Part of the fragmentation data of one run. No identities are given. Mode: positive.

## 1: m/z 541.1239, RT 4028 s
  201.1024 1000
  523.1136 376
  495.3893 169

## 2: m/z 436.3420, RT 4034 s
  336.2281 1000
  337.2316 507
  226.1914 473
  417.3223 287
  209.1649 215
  418.3256 193
  210.1489 176
  227.1949 151
  210.1684 69
  391.3423 63
  335.2443 53
  228.1594 45
  211.1523 42

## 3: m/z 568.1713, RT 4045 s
  369.0799 1000
  551.1642 886
  524.1169 694
  368.0764 670
  351.0695 536
  506.1063 479
  350.0662 454
  201.1022 247
  202.1058 114
  523.4186 113
  453.3416 109
  343.3063 95
  541.0638 82
  508.4713 78
  476.1192 74
  527.3292 70
  461.1100 67
  505.1042 67
  533.1531 57
  524.3907 49
  524.4180 49
  488.0305 45

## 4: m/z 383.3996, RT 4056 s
  356.0554 1000
  338.3054 464
  366.0605 172
  365.3208 135
  351.0690 107
  275.0059 99
  175.0027 88
  304.0230 83
  365.3533 76
  243.0640 51
  312.0652 49
  355.0730 49
  365.0897 43

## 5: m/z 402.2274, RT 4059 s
  237.1123 1000
  370.2419 433
  357.1697 126
  369.2385 92
  338.2158 74
  383.3308 51

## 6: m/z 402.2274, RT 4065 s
  238.1155 1000
  237.1122 731
  385.0817 527
  358.1730 178
  371.2443 105
  340.1636 42

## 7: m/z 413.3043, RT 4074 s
  395.0664 1000
  395.1241 707
  368.0766 341
  396.0696 253
  341.0922 86
  385.0535 79
  377.1131 78
  323.0816 62
  175.0029 45
  385.0822 40

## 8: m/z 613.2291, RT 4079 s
  567.4486 1000
  595.4083 444
  201.1029 309
  505.1048 284
  568.4505 269
  371.2293 221
  568.1749 212
  368.0783 168
  595.1662 155
  329.3077 100
  581.3941 99
  563.3810 89
  285.2791 85
  596.1420 79
  568.1146 67
  170.1871 57
  582.6539 53
  584.8739 53
  452.8204 49
  298.1410 47
  355.0757 46
  447.2058 46

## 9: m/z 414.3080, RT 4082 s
  396.0694 1000
  396.1274 744
  369.0796 350
  306.0762 283
  397.0722 162
  213.0548 95
  378.1170 86
  324.0849 73
  396.4199 67
  342.0947 64
  249.1123 64
  229.0499 60
  386.0530 53
  305.0925 52
  368.0780 49
  386.0812 42
  306.1015 42

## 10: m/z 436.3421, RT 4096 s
  336.2282 1000
  337.2315 702
  226.1914 559
  417.3224 343
  418.3260 330
  209.1649 251
  210.1490 228
  227.1950 173
  391.2841 135
  210.1684 108
  391.3425 103
  335.2437 59
  211.1521 58
  228.1588 48

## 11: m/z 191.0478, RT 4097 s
  145.9899 1000
  175.0489 690
  145.0271 148
  116.9958 104
  163.0377 99
  144.9819 80
  119.0112 76
  163.9998 67
  129.9588 64
  163.0496 51

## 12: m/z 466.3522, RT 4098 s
  421.3523 1000
  449.0759 234
  403.2478 114
  438.0743 64
  239.1489 43

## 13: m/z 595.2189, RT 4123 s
  550.1617 1000
  505.1038 757
  350.0663 149
  502.1039 121
  577.1511 62

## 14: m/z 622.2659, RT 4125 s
  422.1714 1000
  377.1133 816
  522.2910 615
  577.2087 231
  577.0325 172
  604.0775 99
  604.1343 70
  532.1484 56
  578.1002 51
  604.0173 40

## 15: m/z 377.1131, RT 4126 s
  349.0817 1000
  331.0713 191
  321.0506 143

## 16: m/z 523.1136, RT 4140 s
  506.1064 1000
  505.1032 627
  412.0452 598
  430.0558 522
  431.0592 187
  413.0488 178
  495.0822 61
  487.0930 47

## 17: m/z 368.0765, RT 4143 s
  351.0694 1000
  350.0660 305
  337.2121 106
  324.3261 45

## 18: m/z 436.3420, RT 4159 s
  336.2282 1000
  337.2317 658
  226.1916 469
  418.3257 302
  417.3223 278
  209.1650 275
  227.1949 235
  391.2843 164
  210.1489 155
  391.3427 90
  210.1684 83
  211.1525 64
  335.2450 62
  228.1595 51

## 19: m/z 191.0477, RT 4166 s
  145.9900 1000
  175.0489 522
  145.0271 133
  163.0374 89
  119.0117 63
  116.9957 54
  129.9588 51
  144.9823 45

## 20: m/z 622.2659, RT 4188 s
  422.1713 1000
  377.1131 713
  577.2087 296
  522.2913 184
  577.0349 117
  604.0787 66
  532.1531 47

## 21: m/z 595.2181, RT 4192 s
  550.1609 1000
  505.1033 798
  350.0661 155
  502.1033 79

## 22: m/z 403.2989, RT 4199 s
  385.0819 1000
  371.2442 219
  358.0556 211
  386.0857 155
  294.9858 45

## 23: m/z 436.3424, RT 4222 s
  337.2317 1000
  336.2281 731
  418.3258 440
  226.1913 394
  227.1951 290
  209.1650 243
  210.1489 175
  391.2841 158
  417.3223 126
  210.1681 121
  211.1519 105
  391.3417 79
  228.1597 53

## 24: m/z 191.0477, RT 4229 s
  145.9899 1000
  175.0489 386
  129.9585 101
  145.0271 93
  163.0378 78
  144.9822 76
  116.9958 68
  164.0008 60

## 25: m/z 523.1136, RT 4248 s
  505.1034 1000
  412.0454 275
  430.0559 266

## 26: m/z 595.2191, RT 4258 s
  550.1625 1000
  505.1047 847
  350.0670 150
  502.1051 70

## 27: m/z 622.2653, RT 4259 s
  422.1725 1000
  377.1144 635
  577.2096 161
  577.0354 105
  604.0819 57
  532.1532 48

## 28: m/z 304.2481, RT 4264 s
  232.0394 1000
  276.0291 810
  220.0393 634
  204.0444 466
  248.0344 324
  233.0428 177
  276.0490 173
  277.0326 166
  275.0452 116
  175.0025 99
  221.0426 92
  205.0478 77
  249.0373 64
  294.0399 45

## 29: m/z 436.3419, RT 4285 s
  336.2281 1000
  337.2314 948
  226.1915 578
  418.3259 421
  227.1950 256
  210.1490 246
  209.1649 198
  417.3216 197
  391.2842 194
  210.1681 130
  211.1518 83
  309.2541 74
  389.8538 52
  335.2444 46
  375.8385 44
  392.8407 40

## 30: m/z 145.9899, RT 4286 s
  129.1023 1000
  117.9950 619
  129.0235 287
  118.0188 259
  128.1187 91
  136.0060 66
  61.0223 43
  131.0742 42

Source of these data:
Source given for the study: environmental samples
Mass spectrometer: LTQ Orbitrap Velos Pro
Health: hydraulic fracturing impacted
Treatment: DBNPA biocide
Time: day 21
Microcosm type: biotic
Setting: Laurel stream
Material: stream water
Project: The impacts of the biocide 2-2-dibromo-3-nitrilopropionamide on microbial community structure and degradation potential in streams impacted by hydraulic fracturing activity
